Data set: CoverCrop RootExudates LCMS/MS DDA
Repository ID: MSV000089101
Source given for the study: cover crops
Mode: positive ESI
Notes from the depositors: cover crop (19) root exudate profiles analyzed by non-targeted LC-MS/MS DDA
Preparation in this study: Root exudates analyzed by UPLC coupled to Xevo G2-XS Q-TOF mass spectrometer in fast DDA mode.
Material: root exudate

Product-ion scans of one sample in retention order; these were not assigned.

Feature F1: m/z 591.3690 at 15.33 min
111.112 [0.88] 255.045 [0.80] 264.262 [0.84] 276.134 [1.00] 433.291 [1.00] 555.417 [0.72]

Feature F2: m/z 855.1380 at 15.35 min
266.028 [0.06] 411.281 [0.05] 426.094 [0.05] 520.927 [0.04] 548.143 [0.05] 572.315 [0.05] 581.456 [0.05] 612.419 [0.05] 670.633 [0.13] 733.490 [0.05] 774.956 [0.05] 855.145 [1.00]

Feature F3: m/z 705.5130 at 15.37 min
196.974 [0.32] 252.050 [0.52] 409.041 [0.32] 429.284 [0.32] 449.285 [1.00] 454.301 [0.44] 473.418 [0.30] 567.345 [0.32] 569.382 [0.41] 574.491 [0.30] 605.584 [0.49] 613.005 [0.32] 677.467 [0.48] 688.452 [0.41]

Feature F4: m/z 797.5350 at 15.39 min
59.050 [0.38] 117.091 [0.38] 186.113 [0.36] 338.244 [0.71] 375.242 [1.00] 450.414 [0.40] 506.359 [0.36] 515.367 [0.36] 517.158 [0.44] 640.208 [0.35] 725.539 [0.36] 738.857 [0.36] 739.539 [0.76] 769.518 [0.44]

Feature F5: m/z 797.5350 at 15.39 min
157.100 [0.33] 235.148 [0.32] 341.346 [0.37] 409.405 [0.40] 517.965 [0.62] 621.411 [1.00] 632.986 [0.78] 649.444 [0.62] 679.464 [0.56] 716.953 [0.40] 735.484 [0.81] 735.558 [0.92] 761.285 [0.35] 769.499 [0.35]

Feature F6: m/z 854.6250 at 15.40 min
175.129 [0.12] 301.106 [0.11] 457.395 [0.12] 520.016 [0.09] 529.067 [0.12] 553.476 [0.18] 573.628 [0.09] 588.028 [0.09] 630.295 [0.10] 634.412 [0.10] 797.604 [0.12] 797.739 [0.09] 798.917 [0.09] 854.629 [1.00]

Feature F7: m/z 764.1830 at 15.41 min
175.126 [0.70] 283.267 [0.67] 314.713 [0.44] 338.953 [0.42] 486.241 [0.65] 496.322 [0.70] 554.365 [0.60] 555.372 [0.53] 558.897 [1.00] 611.376 [0.47] 712.232 [0.49] 735.458 [0.58] 747.987 [0.67] 764.189 [0.49]

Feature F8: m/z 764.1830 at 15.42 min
283.258 [0.17] 307.274 [0.12] 341.335 [0.11] 384.158 [0.13] 424.258 [0.13] 509.947 [0.11] 584.976 [0.11] 601.332 [0.22] 623.928 [0.11] 679.914 [0.25] 682.923 [0.13] 682.957 [0.27] 729.563 [0.12] 764.184 [1.00]

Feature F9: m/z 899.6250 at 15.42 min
309.175 [0.49] 453.133 [0.40] 500.933 [0.44] 534.114 [0.40] 564.455 [0.53] 669.369 [0.40] 755.529 [0.73] 818.952 [0.62] 831.359 [0.42] 881.678 [1.00] 882.995 [0.44]

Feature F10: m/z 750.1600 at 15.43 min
151.079 [0.06] 180.100 [0.06] 237.148 [0.06] 468.372 [0.17] 498.500 [0.07] 531.242 [0.06] 565.416 [0.06] 577.395 [0.08] 578.171 [0.13] 660.518 [0.05] 668.938 [0.07] 671.462 [0.06] 716.148 [0.11] 750.159 [1.00]

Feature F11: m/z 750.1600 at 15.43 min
69.073 [0.03] 169.191 [0.03] 233.181 [0.03] 247.109 [0.05] 283.270 [0.05] 399.122 [0.06] 451.938 [0.04] 496.851 [0.04] 514.929 [0.03] 606.330 [0.03] 644.620 [0.14] 660.525 [0.04] 712.598 [0.08] 750.165 [1.00]

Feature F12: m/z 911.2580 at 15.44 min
207.906 [0.49] 265.183 [0.46] 341.273 [0.51] 342.273 [0.54] 357.086 [0.85] 358.066 [0.46] 431.036 [0.49] 445.121 [0.83] 541.930 [0.54] 615.385 [0.54] 742.017 [0.49] 785.911 [0.98] 795.615 [0.59] 846.511 [1.00]

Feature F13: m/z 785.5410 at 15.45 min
328.117 [0.05] 436.943 [0.05] 471.286 [0.04] 527.869 [0.06] 634.431 [0.04] 652.658 [0.05] 668.384 [0.05] 704.974 [0.12] 785.539 [1.00]

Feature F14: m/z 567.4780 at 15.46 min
104.109 [0.42] 245.111 [0.53] 302.300 [0.30] 341.273 [0.43] 342.897 [1.00] 343.185 [0.30] 401.194 [0.32] 414.965 [0.33] 423.198 [0.30] 486.978 [0.30] 523.490 [0.30] 550.367 [0.32] 550.549 [0.93]

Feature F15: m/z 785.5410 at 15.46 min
124.086 [0.02] 358.297 [0.03] 362.084 [0.02] 365.960 [0.03] 412.221 [0.03] 428.297 [0.03] 454.246 [0.05] 486.183 [0.05] 650.546 [0.02] 740.135 [0.03] 746.737 [0.03] 749.570 [0.03] 775.166 [0.02] 785.551 [1.00]

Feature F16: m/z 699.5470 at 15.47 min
156.181 [0.63] 295.159 [0.57] 379.224 [0.86] 429.095 [1.00] 438.922 [0.71] 596.387 [0.89] 653.437 [0.51] 654.514 [0.51] 672.790 [0.51]

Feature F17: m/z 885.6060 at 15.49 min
117.099 [0.67] 216.149 [0.20] 231.163 [0.17] 243.950 [0.21] 352.388 [0.18] 411.087 [0.16] 593.515 [0.15] 648.437 [0.25] 648.785 [0.18] 684.922 [0.47] 788.550 [0.21] 810.915 [0.16] 840.219 [0.15] 885.595 [1.00]

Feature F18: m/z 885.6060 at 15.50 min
273.196 [0.07] 280.900 [0.07] 617.091 [0.09] 622.018 [0.13] 642.151 [0.07] 716.692 [0.06] 785.963 [0.08] 830.157 [0.08] 844.986 [0.07] 855.600 [0.06] 858.271 [0.06] 885.596 [1.00]

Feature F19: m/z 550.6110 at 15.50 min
215.103 [0.33] 231.118 [0.28] 238.967 [0.59] 263.165 [0.31] 298.344 [0.41] 333.084 [0.28] 383.155 [0.64] 439.205 [1.00] 440.220 [0.48] 477.419 [0.63] 495.268 [0.30] 533.534 [0.31] 540.181 [0.31]

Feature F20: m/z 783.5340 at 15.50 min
409.815 [0.45] 453.347 [0.42] 482.318 [0.78] 529.121 [0.33] 570.081 [0.35] 617.423 [0.31] 667.791 [0.33] 671.894 [0.57] 717.965 [0.33] 743.399 [0.33] 783.522 [1.00]

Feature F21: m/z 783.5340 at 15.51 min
157.103 [0.16] 206.163 [0.25] 289.248 [0.35] 326.036 [0.21] 425.335 [0.17] 487.341 [0.33] 521.456 [0.15] 532.654 [0.15] 682.140 [0.46] 682.197 [0.19] 748.532 [0.22] 750.831 [0.16] 765.197 [0.20] 783.522 [1.00]

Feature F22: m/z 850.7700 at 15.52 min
343.195 [0.04] 428.334 [0.08] 489.310 [0.12] 629.872 [0.06] 632.769 [0.11] 687.463 [0.05] 729.796 [0.06] 729.964 [0.10] 737.981 [0.05] 800.514 [0.12] 821.545 [0.05] 822.531 [0.06] 823.515 [0.06] 850.782 [1.00]

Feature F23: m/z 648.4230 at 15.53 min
495.266 [0.28] 497.134 [0.15] 551.328 [0.89] 552.316 [0.11] 552.350 [0.26] 589.462 [0.15] 590.490 [0.11] 607.396 [1.00] 616.583 [0.11] 620.165 [0.11] 627.152 [0.12] 631.807 [0.17]

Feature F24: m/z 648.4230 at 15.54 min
383.148 [0.18] 431.129 [0.26] 495.280 [0.19] 495.299 [0.46] 535.213 [0.21] 549.444 [0.18] 551.326 [0.87] 551.346 [0.56] 552.318 [0.21] 552.335 [0.39] 557.689 [0.24] 607.396 [1.00] 608.394 [0.76] 608.431 [0.35]

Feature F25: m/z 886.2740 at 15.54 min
224.164 [0.05] 373.099 [0.05] 468.092 [0.05] 475.283 [0.04] 478.114 [0.09] 552.941 [0.05] 591.011 [0.06] 618.965 [0.04] 658.530 [0.06] 716.042 [0.05] 819.571 [0.06] 840.910 [0.06] 869.713 [0.05] 886.273 [1.00]

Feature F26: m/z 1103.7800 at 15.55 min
248.131 [0.05] 441.296 [0.12] 441.312 [0.05] 442.302 [0.07] 544.490 [0.05] 649.944 [0.05] 685.438 [1.00] 686.438 [0.70] 913.872 [0.05] 1103.774 [0.22]

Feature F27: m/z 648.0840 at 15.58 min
342.024 [0.09] 482.968 [0.07] 495.243 [0.09] 495.281 [0.35] 496.253 [0.09] 540.237 [0.06] 551.332 [1.00] 551.355 [0.22] 552.329 [0.29] 552.348 [0.15] 607.390 [0.52] 607.413 [0.33] 608.399 [0.37] 608.418 [0.13]

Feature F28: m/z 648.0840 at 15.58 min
439.202 [0.04] 495.271 [0.35] 551.331 [0.93] 552.328 [0.18] 552.346 [0.11] 607.393 [1.00] 608.389 [0.43] 608.428 [0.04]

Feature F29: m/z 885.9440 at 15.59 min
213.141 [0.09] 224.090 [0.09] 224.111 [0.18] 371.115 [0.21] 375.235 [0.11] 567.015 [0.11] 575.384 [0.09] 612.907 [0.09] 665.244 [0.09] 692.986 [0.61] 841.753 [0.11] 845.549 [0.10] 845.607 [0.12] 885.939 [1.00]

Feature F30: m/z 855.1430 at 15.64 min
193.131 [0.05] 194.167 [0.11] 403.059 [0.05] 490.309 [0.09] 513.286 [0.08] 521.495 [0.05] 521.691 [0.06] 525.349 [0.09] 594.978 [0.05] 704.597 [0.05] 833.897 [0.07] 838.307 [0.07] 840.549 [0.08] 855.139 [1.00]
